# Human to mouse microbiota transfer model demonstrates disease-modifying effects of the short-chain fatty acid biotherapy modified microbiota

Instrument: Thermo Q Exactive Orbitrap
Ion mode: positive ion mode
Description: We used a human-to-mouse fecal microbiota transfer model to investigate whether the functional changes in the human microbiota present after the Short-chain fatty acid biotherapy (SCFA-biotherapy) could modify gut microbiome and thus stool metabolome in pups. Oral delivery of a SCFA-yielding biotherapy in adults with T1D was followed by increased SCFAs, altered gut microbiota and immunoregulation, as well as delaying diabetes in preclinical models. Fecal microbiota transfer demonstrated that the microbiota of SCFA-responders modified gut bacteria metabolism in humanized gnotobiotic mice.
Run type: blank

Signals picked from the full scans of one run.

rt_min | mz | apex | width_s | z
8.16 | 615.4043 | 2.1e7 | 24 | 1
8.18 | 234.0776 | 5.2e6 | 27 | -
8.27 | 373.2338 | 2.6e6 | 59 | -
8.60 | 141.1138 | 2.6e6 | 82 | -
8.67 | 214.1191 | 9.1e5 | 181 | -
8.84 | 260.0723 | 4.8e5 | 14 | -
8.86 | 222.1163 | 4.8e7 | 14 | 1
8.86 | 266.0801 | 7.2e5 | 15 | -
8.86 | 140.0381 | 5.3e5 | 12 | -
8.87 | 244.0983 | 4.3e6 | 15 | 1
8.95 | 130.1593 | 1.4e7 | 44 | -
8.95 | 228.1347 | 8.4e5 | 112 | -
8.95 | 241.1664 | 5.5e5 | 129 | -
9.14 | 131.1626 | 1.2e6 | 42 | -
9.19 | 150.1129 | 3.2e6 | 20 | 1
9.19 | 193.1090 | 5.3e5 | 108 | -
9.27 | 190.1080 | 6.3e5 | 233 | -
9.33 | 373.2337 | 1.4e7 | 82 | 1
9.33 | 146.0642 | 5.4e5 | 16 | -
9.61 | 97.9915 | 5.4e5 | 130 | -
9.69 | 250.1187 | 5.6e5 | 21 | -
9.74 | 141.1138 | 3.1e6 | 205 | -
9.74 | 200.1149 | 1.6e6 | 139 | -
9.74 | 349.2650 | 1.0e6 | 71 | 2
9.81 | 171.1133 | 3.2e6 | 344 | 1
9.81 | 194.0853 | 6.1e5 | 238 | -
9.89 | 175.1106 | 9.3e5 | 13 | -
9.91 | 176.1140 | 2.4e7 | 16 | -
9.91 | 129.1049 | 5.5e6 | 16 | -
10.25 | 136.0640 | 1.6e6 | 31 | -
10.47 | 92.1104 | 2.0e6 | 7 | -
10.52 | 92.1104 | 2.6e6 | 5 | -
10.52 | 138.1160 | 9.3e5 | 18 | -
10.53 | 139.1194 | 3.5e7 | 17 | -
10.56 | 223.0761 | 4.8e5 | 16 | -
10.58 | 239.1067 | 4.7e5 | 15 | -
10.70 | 192.1389 | 1.5e7 | 55 | 1
10.77 | 204.0985 | 1.9e6 | 229 | -
11.00 | 92.1104 | 1.5e6 | 9 | -
11.02 | 138.1161 | 5.4e5 | 14 | -
11.03 | 139.1194 | 1.8e7 | 17 | -
11.05 | 92.1104 | 1.7e6 | 7 | -
11.11 | 139.0506 | 1.2e6 | 30 | -
11.14 | 180.1161 | 4.2e6 | 16 | -
11.23 | 186.1244 | 7.6e5 | 136 | -
11.23 | 240.1457 | 5.3e5 | 87 | -
11.23 | 128.9374 | 5.3e5 | 8 | -
11.28 | 119.0553 | 5.2e6 | 13 | -
11.33 | 141.0373 | 5.2e5 | 15 | -
11.36 | 156.0724 | 5.2e6 | 15 | -
11.37 | 138.0489 | 9.0e5 | 16 | -
11.44 | 128.9363 | 6.3e5 | 4 | -
11.48 | 194.1182 | 2.9e6 | 286 | -
11.58 | 127.0730 | 3.1e6 | 17 | 1
11.59 | 200.1053 | 3.7e6 | 17 | -
11.59 | 217.1240 | 1.0e6 | 18 | -
11.59 | 128.9458 | 5.5e5 | 33 | -
11.61 | 218.1287 | 1.0e7 | 18 | -
11.61 | 240.1108 | 9.1e5 | 16 | -
11.61 | 262.0925 | 5.5e5 | 17 | -
11.67 | 195.1352 | 2.2e6 | 18 | -
11.70 | 155.0544 | 1.1e6 | 14 | -
11.73 | 128.9730 | 5.4e5 | 7 | -
11.76 | 104.0708 | 1.6e6 | 245 | 1
11.76 | 223.1308 | 8.3e5 | 97 | -
11.78 | 132.1134 | 1.5e6 | 66 | -
11.78 | 164.0922 | 9.6e5 | 19 | -
11.79 | 99.0918 | 5.1e5 | 49 | -
11.81 | 128.9359 | 5.5e5 | 14 | -
11.99 | 230.1253 | 1.2e6 | 100 | -
11.99 | 128.9436 | 8.9e5 | 24 | -
12.01 | 178.1232 | 6.6e5 | 69 | -
12.01 | 128.9399 | 5.7e5 | 14 | -
12.03 | 156.1136 | 1.3e6 | 76 | -
12.03 | 305.2290 | 5.4e5 | 20 | -
12.16 | 128.9706 | 7.2e5 | 23 | -
12.20 | 235.0813 | 6.0e5 | 181 | -
12.23 | 211.1302 | 5.1e5 | 16 | -
12.24 | 104.0708 | 1.6e6 | 205 | -
12.24 | 570.8482 | 8.0e5 | 84 | -
12.27 | 358.9188 | 1.5e6 | 94 | -
12.27 | 249.1579 | 4.7e5 | 96 | -
12.29 | 128.9351 | 7.5e5 | 5 | -
12.32 | 274.9107 | 7.5e6 | 92 | -
12.32 | 148.0971 | 5.6e5 | 169 | -
12.33 | 128.9698 | 9.6e5 | 17 | -
12.35 | 124.1003 | 1.2e7 | 17 | -
12.35 | 654.8297 | 5.3e5 | 78 | -
12.37 | 702.4965 | 4.8e5 | 99 | 1
12.38 | 274.9345 | 1.3e6 | 99 | -
12.40 | 234.0776 | 6.3e6 | 248 | -
12.40 | 402.8830 | 1.9e6 | 90 | -
12.40 | 486.8678 | 1.1e6 | 89 | -
12.41 | 351.2509 | 7.2e6 | 150 | -
12.41 | 442.9019 | 7.5e5 | 81 | -
12.43 | 129.9571 | 1.5e6 | 107 | -
12.43 | 128.9438 | 1.3e6 | 26 | -
12.43 | 395.2159 | 9.2e5 | 169 | 1
12.43 | 800.8133 | 7.3e5 | 109 | -
12.44 | 224.1286 | 2.3e6 | 160 | -
